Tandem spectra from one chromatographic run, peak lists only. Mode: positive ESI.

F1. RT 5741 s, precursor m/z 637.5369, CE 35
204.9861:11 249.2062:10 287.1918:6 309.2845:7 319.3857:6 363.3733:6 369.2514:25 385.1920:10 387.2219:49 405.2212:6 455.4117:7 469.4901:7 508.3740:7 521.7272:6 537.7944:5 547.2023:7 561.2463:5 575.8171:6 587.6780:7 591.2538:11 596.1686:8 599.6804:5 601.4694:11 603.3749:6 609.9548:17 618.4382:27 619.4534:100 620.3582:15

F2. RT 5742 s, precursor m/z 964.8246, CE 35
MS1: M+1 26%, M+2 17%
309.3676:7 431.1141:12 524.3462:6 597.4437:8 621.8130:8 625.6210:18 634.9180:12 635.7723:9 661.0540:7 682.0964:7 683.7621:36 684.6627:22 691.5372:7 696.4077:8 697.6069:43 698.6879:7 701.5030:10 711.6376:15 712.5236:9 739.3575:6 833.3682:9 916.0071:6 919.2045:10 947.1017:28 947.8821:100 948.6390:8 949.8027:59 964.8284:22

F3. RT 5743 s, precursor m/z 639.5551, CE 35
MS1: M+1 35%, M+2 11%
187.0439:3 191.0747:4 205.0146:12 219.1405:5 233.0615:4 331.3123:5 345.1157:3 369.1949:10 370.3126:3 371.3895:12 372.3167:5 387.2690:34 388.2405:12 389.3450:100 390.4614:21 405.3920:5 406.2896:12 406.9705:69 407.9857:14 553.4745:4 595.2274:5 597.6183:3 611.5620:22 612.1831:4 612.8236:5 621.6151:62 622.6292:39 623.4025:12

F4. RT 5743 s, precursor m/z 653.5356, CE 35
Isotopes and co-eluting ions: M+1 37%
265.3231:2 371.3712:2 383.2427:4 387.2079:3 389.3200:3 401.4671:3 403.3943:8 439.3033:3 599.7817:5 607.2644:3 609.2657:3 617.1544:4 634.8077:15 635.6014:100

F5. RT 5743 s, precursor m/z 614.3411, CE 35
221.1176:8 223.0241:9 254.2364:8 282.3536:10 283.9609:12 317.1369:9 353.0496:7 407.4757:12 415.3221:16 426.1741:8 429.1832:15 439.3801:10 441.1087:11 443.3210:8 481.3309:9 509.8990:15 521.2714:9 537.6044:10 542.8409:8 550.3670:9 567.8376:39 568.6458:25 569.3301:10 570.3928:11 571.4617:11 595.8508:100 596.6376:34 597.5471:51

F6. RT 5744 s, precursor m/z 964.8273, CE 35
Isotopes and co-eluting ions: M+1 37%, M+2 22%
309.2503:18 519.5422:10 590.2004:19 625.5131:15 633.7086:14 641.5953:17 683.5854:86 684.5262:11 697.2206:69 697.9207:15 699.5970:14 701.9417:15 711.7335:30 716.0927:10 719.4129:9 739.9911:18 753.4570:10 783.7122:13 821.3071:11 863.9637:9 879.5753:10 909.5654:20 922.0567:12 924.3307:9 946.9898:51 947.7361:97 948.8093:30 949.9058:100

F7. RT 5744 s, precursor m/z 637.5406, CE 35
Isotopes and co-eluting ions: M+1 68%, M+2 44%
205.1567:12 247.0759:9 249.0771:7 309.3440:13 313.3341:7 355.2419:7 369.3497:12 371.3330:9 384.8808:17 387.1804:68 389.4229:8 404.9500:8 407.1835:11 421.3082:7 422.8632:7 455.5214:11 469.2189:10 491.7686:8 549.2549:10 577.0627:8 577.7059:12 579.2697:13 581.3406:9 606.6736:9 618.5005:35 619.5428:100 620.5817:29 637.5395:9

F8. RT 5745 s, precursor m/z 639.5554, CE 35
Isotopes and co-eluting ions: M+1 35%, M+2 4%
201.0823:5 205.0497:9 219.0428:9 233.1185:5 303.2581:3 331.1048:3 360.3981:3 369.1841:14 370.2153:5 371.3077:19 372.2452:4 373.2639:4 387.2376:42 388.4529:15 389.3024:100 390.3829:21 404.8399:9 405.7534:3 406.8517:69 408.1022:16 594.4676:5 604.2720:3 609.6012:3 611.5124:17 612.6592:12 621.5881:68 622.5407:39 623.4802:10

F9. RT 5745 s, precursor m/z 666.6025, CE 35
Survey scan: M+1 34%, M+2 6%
237.1195:6 243.3056:6 309.3707:12 336.3389:6 341.3860:8 389.4215:8 413.3553:11 415.2816:14 429.1935:5 439.4068:25 453.0875:6 462.0591:7 465.5659:6 467.3503:9 499.6732:6 509.4873:8 511.2095:8 533.3837:8 541.3760:6 581.4872:8 596.5806:6 609.6926:7 621.7260:14 625.7499:10 631.2936:7 649.2222:100 649.9160:33 650.7958:7

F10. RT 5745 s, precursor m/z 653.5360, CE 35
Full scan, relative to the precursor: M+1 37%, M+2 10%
265.3315:4 323.2644:2 383.2781:2 385.3342:3 387.2049:3 389.3856:2 401.3159:3 403.3938:8 406.8705:2 443.3359:3 599.6204:3 621.1865:5 635.5492:100

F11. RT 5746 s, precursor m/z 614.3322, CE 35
221.0232:8 288.9684:9 309.0952:13 311.3214:14 381.4706:13 388.0968:13 415.4570:22 429.0983:21 453.2419:14 483.6932:15 525.6771:11 550.8428:12 551.6172:14 553.5418:15 554.5926:10 555.6074:14 563.8271:9 565.0512:14 567.6205:52 568.6832:47 569.6186:11 570.7818:11 577.3782:10 579.3154:14 583.2803:16 595.4146:52 596.2938:79 597.2725:100

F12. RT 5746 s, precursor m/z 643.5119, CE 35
207.1192:8 278.2774:8 325.1587:7 326.2697:9 331.1578:14 337.2477:7 385.4155:8 389.3620:10 391.3787:9 409.9716:17 432.6821:10 433.4131:12 451.3290:12 499.5717:7 509.5079:7 567.0381:16 572.2624:8 581.2830:8 585.5572:21 596.6252:16 597.3328:9 602.1839:14 607.1573:10 611.2835:15 614.4803:21 624.6749:56 625.4319:100 626.3989:23

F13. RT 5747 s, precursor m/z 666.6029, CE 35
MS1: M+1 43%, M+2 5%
205.1258:4 297.1821:5 311.1304:10 327.2968:7 340.7232:9 365.2884:3 388.9911:6 413.1431:8 415.3445:13 417.3835:9 445.4301:3 451.5408:4 479.4956:5 535.2482:8 579.3795:4 591.4424:7 593.4786:5 595.6016:5 607.2877:5 609.3491:8 610.5206:3 621.5198:23 631.7484:8 637.6945:6 639.4556:8 649.0231:31 649.6773:100 650.7160:20

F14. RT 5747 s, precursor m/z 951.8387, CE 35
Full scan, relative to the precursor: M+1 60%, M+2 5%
429.7408:3 431.2673:11 433.4769:3 447.2391:2 449.1823:2 452.1080:3 503.4780:2 523.5817:3 599.0479:2 626.8516:3 641.6097:3 670.8683:3 683.6655:4 697.5157:51 698.4850:5 701.5868:7 786.1332:2 801.4498:2 821.5461:3 852.0853:3 880.2499:3 898.5750:3 933.2222:5 935.3630:42 935.9692:100

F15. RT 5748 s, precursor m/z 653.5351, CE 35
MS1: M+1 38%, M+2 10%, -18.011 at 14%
323.2675:5 336.6755:2 383.4398:6 385.3460:3 387.0490:5 389.3907:4 401.3860:6 403.3328:13 431.4833:2 439.3857:3 443.4521:4 593.5456:3 599.5401:7 611.5541:3 617.6451:2 621.4299:2 635.1111:37 635.7307:100 636.5820:5

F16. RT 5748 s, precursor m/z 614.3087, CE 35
270.9648:8 281.1979:8 287.2008:7 309.1058:8 333.2474:8 359.2779:8 361.2556:19 375.1790:7 381.4094:7 415.2448:13 421.4380:12 470.2185:8 508.2285:11 509.7869:10 521.3098:8 525.3793:7 547.3685:17 550.5064:11 553.5654:16 554.5308:7 555.5201:9 557.0585:8 567.6671:52 568.7615:18 573.0411:10 595.6310:100 596.5579:74 597.2783:49

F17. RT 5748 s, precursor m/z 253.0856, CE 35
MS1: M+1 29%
96.9376:5 102.9616:7 129.1396:10 139.1856:2 149.1012:4 151.0485:100 152.0762:3 165.1260:5 167.1393:4 175.1201:4 183.2002:7 193.2323:3 195.0344:8 197.1867:6 199.1674:8 212.1032:8 217.0937:8 223.9815:4 225.1142:19 231.9703:7 235.2584:54 238.0610:17 239.0226:3

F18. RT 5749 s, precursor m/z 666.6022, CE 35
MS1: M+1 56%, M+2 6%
255.1589:18 381.2667:13 387.6685:8 415.0087:8 450.2922:10 470.3386:11 491.5018:16 579.6198:25 594.7662:17 599.6354:20 603.7293:11 604.9006:8 606.5261:14 609.6726:11 617.6387:9 620.2673:13 621.5776:52 622.4757:10 623.3307:13 630.4979:16 631.5107:15 634.6490:8 638.6990:19 647.6982:36 648.6260:100 649.5170:56 650.6633:16 657.4730:15

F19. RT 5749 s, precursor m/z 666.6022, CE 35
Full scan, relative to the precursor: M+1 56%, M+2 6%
216.8342:5 236.8707:5 261.2554:8 357.1163:6 381.4318:10 389.3663:14 415.1647:8 417.1470:8 439.1992:10 451.3250:8 457.5428:5 465.3242:14 483.5134:6 498.1505:7 507.4990:9 515.5017:5 569.8282:5 595.4324:5 610.5989:7 611.4053:8 621.6172:15 622.3220:15 625.5381:8 637.6034:5 638.7017:6 649.0612:48 649.8209:100 650.6631:10

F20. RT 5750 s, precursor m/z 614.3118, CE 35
269.2588:8 283.3284:7 307.2740:8 311.3562:10 315.0826:9 331.3022:11 353.3984:8 356.3914:9 362.6838:10 377.3102:13 383.1584:8 415.3226:18 425.3746:8 445.3945:13 509.5972:16 511.5196:7 539.4831:15 551.2285:14 555.7635:16 567.6640:48 568.6666:42 569.6671:8 571.4494:11 578.6718:19 582.6888:8 595.4078:57 596.4648:100 597.3867:54

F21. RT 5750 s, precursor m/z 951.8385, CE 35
431.1331:8 433.1099:3 449.2043:2 683.5186:4 697.7042:30 701.7607:4 933.9045:4 935.8347:100

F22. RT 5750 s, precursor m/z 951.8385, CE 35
431.3091:10 432.2993:2 433.2086:3 669.7120:2 671.6848:2 683.6237:6 697.5782:38 698.6734:10 701.5120:9 934.5204:5 935.8126:100 936.9877:39

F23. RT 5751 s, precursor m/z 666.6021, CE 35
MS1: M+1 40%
225.2314:10 294.1742:7 296.2986:11 339.2331:6 349.3653:7 378.4535:7 385.1148:8 389.2668:6 436.3240:12 464.2874:11 465.4712:18 476.5607:6 507.5895:10 511.3709:6 523.3904:7 525.6292:7 549.4766:7 550.8975:11 576.6146:7 606.5526:7 609.2213:11 620.2984:8 621.3039:29 630.7619:16 643.1425:11 647.7356:12 648.5601:100 649.4669:52

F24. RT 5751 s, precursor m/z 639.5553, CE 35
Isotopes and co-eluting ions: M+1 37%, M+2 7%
187.1146:3 205.0392:11 219.1117:4 221.2117:2 232.9672:4 249.0622:5 255.1555:2 312.9100:6 318.9766:3 359.0457:3 369.2719:18 370.7459:3 371.4487:17 387.2283:39 389.2864:92 404.9117:9 406.2896:15 407.0958:58 429.5156:4 507.9218:3 553.5657:4 579.5866:3 581.6778:4 607.5794:3 611.5717:23 620.7275:27 621.5070:100 622.4951:9

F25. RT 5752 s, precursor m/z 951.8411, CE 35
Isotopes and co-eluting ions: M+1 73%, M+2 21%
332.8116:3 431.1343:10 433.1609:4 447.0477:3 449.2186:2 669.8813:4 697.6329:34 701.5878:8 891.7773:3 905.7121:2 933.6464:4 934.9941:18 935.8273:100

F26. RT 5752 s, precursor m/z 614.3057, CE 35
281.3068:15 297.3595:9 307.3287:8 325.3668:9 339.4105:9 353.2718:11 415.1936:15 426.3436:8 439.4034:11 443.8489:10 465.5220:10 479.3140:8 486.7524:13 487.5408:8 509.3985:10 510.4558:11 543.2831:11 557.4219:15 567.6786:39 568.5651:27 569.5444:9 571.6130:23 577.5869:12 582.2206:8 585.8557:9 595.4280:100 596.4466:92 597.3423:92

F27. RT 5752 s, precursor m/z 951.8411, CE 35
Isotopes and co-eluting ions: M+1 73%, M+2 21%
431.2457:8 432.3126:4 449.1282:3 683.2667:6 685.2217:3 697.5828:32 698.5734:12 701.5953:7 702.6598:3 728.9130:2 887.8492:2 934.0458:2 935.8432:100 936.9708:32

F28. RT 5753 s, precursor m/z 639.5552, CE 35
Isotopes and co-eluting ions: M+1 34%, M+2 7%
187.1171:5 189.0856:5 191.0458:5 205.0112:7 218.9886:8 249.2574:6 261.1591:4 312.9608:9 319.3504:5 331.2572:5 343.3301:5 369.2788:13 371.3630:15 373.2961:5 387.2394:49 388.4353:19 389.4232:100 406.0042:13 406.9592:68 430.0166:6 513.6697:4 553.5810:5 579.4413:5 597.8980:4 611.5777:21 620.9689:53 621.6170:77 622.5480:17

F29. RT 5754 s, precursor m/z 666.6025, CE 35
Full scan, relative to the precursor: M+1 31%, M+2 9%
283.1057:9 334.2228:6 369.7067:11 377.3329:8 381.3809:6 383.4156:8 385.8132:6 441.4468:6 442.2867:12 463.1575:7 469.5507:7 478.5542:6 495.4897:8 536.2870:17 552.5395:9 564.2933:6 581.7373:8 606.5547:16 609.1916:16 620.4450:6 621.3773:14 630.2556:15 635.3727:25 636.5172:12 638.4952:14 648.1572:51 648.8470:100 649.6901:30

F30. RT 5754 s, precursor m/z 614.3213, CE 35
282.1830:12 286.9620:8 315.3369:8 352.3643:7 353.1478:12 393.6569:7 411.1392:10 415.3309:24 429.1334:9 464.0943:7 469.4056:14 509.4883:25 529.4149:8 543.3419:9 553.6160:8 555.3104:19 556.6158:8 567.4633:63 568.1398:14 568.8679:18 572.6539:12 577.4746:11 578.6986:8 583.4482:8 586.6507:13 595.7587:100 596.5118:46 597.4121:60

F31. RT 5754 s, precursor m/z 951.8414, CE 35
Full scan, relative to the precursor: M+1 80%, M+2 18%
431.1322:11 432.1592:4 433.3331:2 449.3415:3 683.4484:5 697.6041:35 698.6971:10 701.4279:8 933.8823:2 935.8543:100 936.9179:26

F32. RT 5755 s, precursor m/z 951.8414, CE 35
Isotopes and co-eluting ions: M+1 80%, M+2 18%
431.2272:7 432.2961:4 433.2429:2 448.3241:2 684.5137:3 697.6128:6 698.6435:22 699.7778:5 702.5995:4 906.9576:3 935.4472:5 936.8254:100 937.8055:30

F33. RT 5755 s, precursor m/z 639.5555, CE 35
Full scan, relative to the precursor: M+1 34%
191.1254:4 205.0236:8 218.9816:6 220.9572:5 249.2933:4 251.1708:3 303.2379:4 313.2405:5 319.2931:4 345.4069:3 369.2802:18 370.7744:8 371.4487:11 387.1490:45 388.1729:7 389.3288:100 391.3475:3 404.9510:8 407.1683:35 513.4673:4 579.5828:3 592.7277:3 593.6231:3 603.4758:4 611.4675:20 620.9389:32 621.6277:83 622.4560:9

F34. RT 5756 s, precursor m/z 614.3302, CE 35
247.1174:7 265.2797:12 267.2674:7 279.3015:8 283.3216:11 307.3498:9 325.2944:10 327.3888:7 375.3469:9 389.1240:8 399.2912:7 411.1313:7 415.3533:11 429.3463:7 442.4512:7 509.4190:18 525.7313:9 540.2659:8 553.7090:17 554.4924:15 555.3845:10 567.5441:40 568.5798:23 577.1513:8 578.2667:16 595.5285:100 596.4794:49 597.3929:87

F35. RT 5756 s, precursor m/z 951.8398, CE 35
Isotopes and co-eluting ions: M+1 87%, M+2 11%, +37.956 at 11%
431.0503:8 433.2697:4 671.8051:4 684.5543:4 697.9192:12 698.6448:19 699.7192:5 702.5024:6 935.5413:8 936.2686:4 936.8958:100 937.8747:26

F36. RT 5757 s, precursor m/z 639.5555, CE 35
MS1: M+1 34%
205.1670:9 219.1910:6 282.3106:11 283.2188:9 320.1589:6 345.1436:8 369.1789:10 370.3335:9 371.2903:11 372.3707:13 387.3211:22 388.3582:61 389.4775:62 390.3589:77 391.4127:33 406.2663:6 406.9379:41 407.8240:47 408.9609:16 430.9998:6 583.6189:7 594.7068:14 595.6934:10 605.6778:8 612.5768:23 613.6225:8 622.6159:100 623.5001:64

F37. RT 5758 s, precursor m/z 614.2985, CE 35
283.1739:15 291.1385:16 351.2346:9 365.4213:16 386.4120:12 415.2797:30 435.2003:9 454.6885:12 459.5093:8 469.7130:14 479.0096:11 509.5499:9 525.7059:16 539.2621:14 553.4252:22 555.4192:18 564.3913:21 565.5549:14 567.5692:69 568.5629:15 569.4673:15 573.2961:12 578.4451:23 585.0106:10 594.1905:9 595.4665:100 596.4531:80 597.3793:81

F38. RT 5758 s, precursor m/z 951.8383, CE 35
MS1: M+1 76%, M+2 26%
431.1901:4 432.2301:8 448.3358:3 465.8688:2 671.4713:4 684.3229:3 697.5891:9 698.6517:30 699.6558:5 702.3783:3 935.3792:2 936.2361:8 936.8941:100 937.9750:21

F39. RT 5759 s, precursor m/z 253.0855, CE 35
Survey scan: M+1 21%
97.0654:3 103.0164:4 109.0508:3 121.1215:4 122.8473:7 129.0133:10 141.1001:4 146.9869:4 151.0898:100 152.1019:7 152.9802:3 157.1420:3 167.0039:5 169.0267:6 174.9501:4 179.1291:8 183.1433:4 193.1872:5 195.0382:15 197.0216:10 207.1640:11 208.9175:6 211.0066:7 211.9327:8 223.0087:2 225.1474:12 235.2347:37 238.0991:25

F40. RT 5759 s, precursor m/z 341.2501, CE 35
107.0975:2 109.1094:2 121.0480:3 131.0826:2 135.0667:6 143.0355:7 149.0426:3 158.9396:3 163.0629:3 169.0475:4 173.0471:5 183.1539:3 187.1689:3 211.1651:2 231.2130:2 247.1735:6 251.3089:3 281.1497:2 305.2096:4 313.3035:3 323.2084:100 325.1579:4

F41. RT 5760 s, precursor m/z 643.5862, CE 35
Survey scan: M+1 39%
281.0557:9 312.2746:16 331.4060:12 371.3312:12 388.4286:10 391.3017:16 392.2710:13 409.9927:16 432.7230:9 469.5378:9 498.9151:10 509.5729:11 513.3152:10 525.5039:11 567.5349:9 579.1476:9 583.7262:18 585.4064:15 595.1557:10 596.8613:17 607.2657:11 611.4689:11 612.2592:10 614.7805:19 620.0804:10 624.6547:63 625.3382:100 626.0327:58

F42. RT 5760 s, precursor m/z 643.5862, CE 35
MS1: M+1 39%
269.0269:11 273.2976:17 331.2188:12 356.2421:8 377.2489:13 389.3740:38 393.2199:20 401.1263:9 409.7272:12 420.4067:11 447.3666:18 459.3820:43 505.3754:9 509.7612:14 523.2987:9 553.5451:15 559.4871:10 572.6506:9 585.7924:21 588.6099:10 598.9870:13 600.7219:14 601.4732:8 603.2333:15 608.6517:20 625.4074:8 626.3535:71 627.4333:100

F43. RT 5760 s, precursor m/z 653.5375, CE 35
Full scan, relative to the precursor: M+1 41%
265.3290:4 323.3562:7 383.2005:5 387.1063:8 389.3399:5 401.4101:5 403.3391:9 404.3716:4 407.0055:2 439.3657:3 593.6061:2 599.6898:5 600.6921:2 635.6505:100 636.6313:49 637.6392:2

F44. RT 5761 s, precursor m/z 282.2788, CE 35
95.0449:5 97.0202:4 109.1141:4 111.1097:4 113.9093:3 121.0966:3 123.0935:4 125.0239:3 128.1085:5 135.0526:5 137.0936:4 138.9881:3 142.1742:3 149.1380:9 151.1806:3 156.1500:4 163.1535:7 165.0900:4 167.0969:3 170.1659:3 177.1607:6 184.2043:4 191.2418:4 240.2521:4 247.1989:89 265.1564:100 266.0062:11 267.0929:4

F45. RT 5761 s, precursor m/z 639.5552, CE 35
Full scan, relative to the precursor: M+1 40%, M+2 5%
205.1170:12 206.0379:8 218.9022:13 360.1329:12 369.2112:7 370.4400:18 371.2985:20 372.3351:20 387.2302:28 388.3045:41 389.3628:65 390.2872:93 391.3630:19 404.8477:8 405.9606:9 406.9858:55 407.7647:56 408.7856:42 430.2134:9 581.2859:9 595.6671:31 605.4618:11 609.4214:10 612.6802:38 613.6876:7 622.6396:73 623.5019:100 624.5438:8

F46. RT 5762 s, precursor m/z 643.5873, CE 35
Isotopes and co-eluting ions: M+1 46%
220.9508:11 263.2605:11 331.3202:21 335.7532:10 355.0931:16 373.3287:10 389.3488:19 390.1647:22 391.2856:26 392.1597:21 407.8089:19 409.3062:16 434.3551:13 447.4694:11 510.2454:12 545.5960:9 553.1583:10 583.5598:24 585.5422:15 593.8690:10 596.6307:11 597.5445:9 611.5014:18 615.5856:10 624.7630:70 625.5067:100 626.4023:16 627.4951:9

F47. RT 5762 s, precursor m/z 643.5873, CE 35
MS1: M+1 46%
273.3091:9 311.9950:12 321.2986:9 331.3074:20 372.7936:9 389.4143:28 390.2869:11 447.4501:13 459.4429:77 470.2061:8 516.5113:8 550.2460:9 563.5002:13 577.4061:17 583.5414:9 584.4622:20 585.5076:23 586.4760:9 595.4224:19 598.1146:19 599.0593:20 601.6979:11 602.9838:11 608.4012:20 609.3837:13 625.6453:47 626.6089:100 627.4498:82

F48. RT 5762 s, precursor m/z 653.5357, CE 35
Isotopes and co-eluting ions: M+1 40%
323.2601:3 371.2373:3 385.1551:3 387.2495:6 389.3600:4 400.9196:4 401.7095:2 403.4050:10 404.4883:3 407.1919:2 425.5164:3 443.4252:5 599.6044:6 635.6039:100 636.6720:58

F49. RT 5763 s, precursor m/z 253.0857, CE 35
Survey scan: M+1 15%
80.9369:3 91.0440:3 107.0307:4 123.0690:9 128.9847:10 133.0541:4 136.8455:3 151.0653:100 152.1702:5 159.1106:3 165.0713:3 167.0724:7 169.1760:4 174.9823:4 177.0032:4 179.0587:7 185.1071:3 195.0496:17 197.2083:10 207.2329:8 209.1999:3 211.1436:12 212.0175:5 217.0826:13 225.1750:27 229.9382:3 235.2450:49 238.0848:13

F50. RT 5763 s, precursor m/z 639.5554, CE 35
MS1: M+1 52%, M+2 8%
205.7621:8 218.9039:9 258.2471:7 283.2307:21 319.2650:6 369.3043:7 370.3152:9 371.3065:14 372.3373:18 373.3106:10 387.1857:15 388.2284:22 389.2951:68 390.3825:91 391.3284:28 406.2794:24 406.9231:26 407.8451:58 409.0789:14 525.4692:6 581.4614:6 594.7400:16 595.6800:15 612.4008:34 613.6332:7 622.6570:100 623.5173:52 624.2190:12

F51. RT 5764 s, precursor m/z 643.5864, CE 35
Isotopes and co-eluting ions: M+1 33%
312.3107:9 331.3026:6 335.2636:8 372.1584:9 373.3920:9 375.2874:7 389.2762:20 390.4738:7 391.3561:14 392.4584:8 409.0725:5 410.1446:8 411.3484:7 432.7716:7 543.5534:7 549.4454:8 567.1707:8 582.8690:7 585.6003:10 596.8940:7 600.1137:5 602.0624:5 607.2390:7 607.9540:7 616.4067:6 624.7687:38 625.5565:100 626.3719:22

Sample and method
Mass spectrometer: LTQ-FT (Thermo Fisher Scientific)
Run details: a blank or control run
Project: LC-MS analysis of parsley
Repository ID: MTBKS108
